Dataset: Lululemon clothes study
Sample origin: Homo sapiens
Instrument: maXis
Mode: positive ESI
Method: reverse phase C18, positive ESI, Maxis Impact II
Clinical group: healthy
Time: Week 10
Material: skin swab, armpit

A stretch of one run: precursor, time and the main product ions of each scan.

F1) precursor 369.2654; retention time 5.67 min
268.266 = 100
345.203 = 35
85.028 = 34
313.242 = 26
188.856 = 25
95.047 = 25
358.184 = 24
274.132 = 23
327.164 = 23
93.070 = 20
104.040 = 20
129.063 = 20
269.265 = 20
348.188 = 19
242.253 = 18
340.696 = 18
147.079 = 17
329.281 = 17
342.260 = 17
350.313 = 17
130.056 = 16
134.063 = 16
175.149 = 16
223.211 = 16
148.066 = 16
162.120 = 16
187.152 = 16
166.087 = 15
255.223 = 15
349.200 = 15
104.066 = 14
109.099 = 14
211.156 = 14
237.024 = 14
203.037 = 14
351.249 = 14

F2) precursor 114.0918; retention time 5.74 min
114.093 = 100
113.961 = 26
113.850 = 24

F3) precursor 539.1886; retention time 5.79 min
539.188 = 100
523.381 = 24
260.127 = 23
505.342 = 21
231.144 = 20
330.192 = 20
95.047 = 19
214.130 = 19
321.214 = 19
537.332 = 19
127.078 = 18
225.119 = 17
227.129 = 17
445.293 = 17
493.407 = 17
163.141 = 16
171.139 = 16
256.175 = 16
437.213 = 16
523.330 = 16
537.364 = 16
99.045 = 16
171.064 = 16
349.155 = 16
203.179 = 15
246.162 = 15
299.250 = 15
369.163 = 15
498.116 = 15
281.203 = 15
339.235 = 15
347.115 = 15
374.243 = 15
404.323 = 15
491.250 = 15
155.105 = 14

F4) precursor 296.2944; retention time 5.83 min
296.295 = 100
261.191 = 11
254.124 = 11
251.205 = 10
195.131 = 10
123.111 = 9
277.201 = 9
294.248 = 9
93.072 = 8
219.207 = 8
161.135 = 7
213.131 = 6
257.126 = 6
257.085 = 6
279.226 = 6

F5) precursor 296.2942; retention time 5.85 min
296.295 = 100
255.228 = 29
127.112 = 20
149.100 = 16
123.125 = 15
121.104 = 14
186.094 = 14
209.135 = 14
177.160 = 13
277.183 = 12
113.093 = 12
179.116 = 12
235.204 = 8
238.231 = 8

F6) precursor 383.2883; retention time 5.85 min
147.079 = 100
129.068 = 76
130.049 = 66
376.225 = 58
237.215 = 54
225.218 = 46
238.220 = 44
367.123 = 44
220.166 = 43
305.218 = 40
367.150 = 40
327.256 = 38
101.073 = 36
123.078 = 36
168.107 = 36
235.185 = 36
287.194 = 34
381.225 = 34
251.205 = 32
358.222 = 32
262.170 = 31
263.200 = 31
364.168 = 31
372.157 = 31
182.127 = 30
249.214 = 30
223.021 = 29
259.167 = 29
366.255 = 29
85.032 = 27
217.197 = 27
300.139 = 27
238.243 = 26
257.174 = 26
275.220 = 26
130.077 = 25

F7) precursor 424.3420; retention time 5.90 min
422.328 = 100
424.345 = 98
405.157 = 40
387.189 = 24
307.263 = 21
353.189 = 20
115.105 = 20
85.010 = 19
101.063 = 17
179.183 = 17
351.131 = 17
95.082 = 17
165.166 = 17
233.223 = 17
275.207 = 17
153.093 = 16
222.120 = 16
141.084 = 15
224.096 = 15
291.195 = 15
387.110 = 15
422.257 = 15
151.917 = 14
405.124 = 14
162.122 = 14
243.140 = 14
281.176 = 14
85.028 = 13
178.986 = 13
270.228 = 13
273.189 = 13
404.679 = 13
157.100 = 13
295.007 = 13
273.242 = 12
289.210 = 12

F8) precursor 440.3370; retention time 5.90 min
440.337 = 100
147.077 = 31
131.053 = 21
185.087 = 20
84.082 = 20
159.061 = 19
85.028 = 18
280.235 = 18
123.107 = 17
130.048 = 17
99.083 = 16
111.077 = 16
219.216 = 16
310.042 = 16
101.073 = 15
277.213 = 15
161.104 = 15
175.122 = 15
340.332 = 15
199.109 = 14
305.107 = 14
191.151 = 14
193.158 = 14
237.089 = 14
351.219 = 14
109.103 = 13
129.064 = 13
189.130 = 13
239.188 = 13
357.269 = 13
381.163 = 13
407.324 = 13
83.048 = 13
237.221 = 13
330.235 = 13
402.167 = 13

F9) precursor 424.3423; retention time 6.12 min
424.340 = 100
322.307 = 54
323.314 = 21
117.090 = 7
255.166 = 6
85.029 = 6
407.335 = 6
217.115 = 6
343.272 = 6
109.101 = 5
151.137 = 5
323.212 = 5
111.121 = 4
239.131 = 4
101.095 = 4
137.136 = 4
165.164 = 4
144.103 = 4
159.121 = 4
106.052 = 4
173.088 = 4
131.053 = 4
193.188 = 4
322.383 = 4
342.275 = 4
97.103 = 4
135.121 = 4
149.095 = 4
358.229 = 4
365.324 = 4
319.247 = 3
341.263 = 3
399.241 = 3
409.293 = 3
95.102 = 3
145.060 = 3

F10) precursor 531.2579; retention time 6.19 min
531.254 = 100
451.359 = 16
513.363 = 14
283.175 = 12
451.300 = 12
529.350 = 10
151.100 = 8
203.147 = 8
182.132 = 7
151.121 = 7
394.317 = 7
95.084 = 6
239.147 = 6
245.933 = 6
257.064 = 6
386.221 = 6
471.232 = 6
133.082 = 6
221.153 = 6
281.132 = 6
452.375 = 6
369.222 = 6
370.238 = 6
177.128 = 6
362.242 = 6
479.338 = 6
263.203 = 5
343.281 = 5
122.094 = 5
177.108 = 5
233.195 = 5
449.308 = 5
243.118 = 5
293.206 = 5
469.393 = 5
528.411 = 5

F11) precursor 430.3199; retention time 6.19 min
430.323 = 100
377.349 = 29
299.046 = 28
119.089 = 26
285.143 = 25
371.174 = 25
388.824 = 24
407.138 = 23
139.076 = 21
161.076 = 21
210.121 = 21
316.201 = 21
321.253 = 21
405.147 = 21
143.104 = 19
262.208 = 18
302.295 = 17
331.241 = 17
428.148 = 17
143.087 = 16
157.122 = 16
287.124 = 16
291.255 = 16
393.148 = 16
428.383 = 16
229.149 = 15
351.185 = 15
137.136 = 14
412.148 = 14
428.280 = 14
273.096 = 11
397.277 = 11
268.166 = 10
423.156 = 10
292.926 = 5

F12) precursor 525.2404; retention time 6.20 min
525.233 = 100
401.260 = 35
385.289 = 33
445.284 = 31
287.193 = 29
251.086 = 28
419.259 = 25
259.157 = 25
225.158 = 24
161.132 = 22
233.073 = 22
187.119 = 21
193.160 = 21
340.296 = 21
279.165 = 20
143.111 = 19
207.063 = 19
99.073 = 19
221.082 = 19
405.255 = 19
234.073 = 18
117.109 = 17
212.181 = 17
217.141 = 17
522.347 = 17
149.097 = 16
185.076 = 16
263.122 = 16
288.178 = 16
335.255 = 16
412.249 = 16
158.105 = 15
172.143 = 15
369.204 = 15
269.170 = 15
332.210 = 15
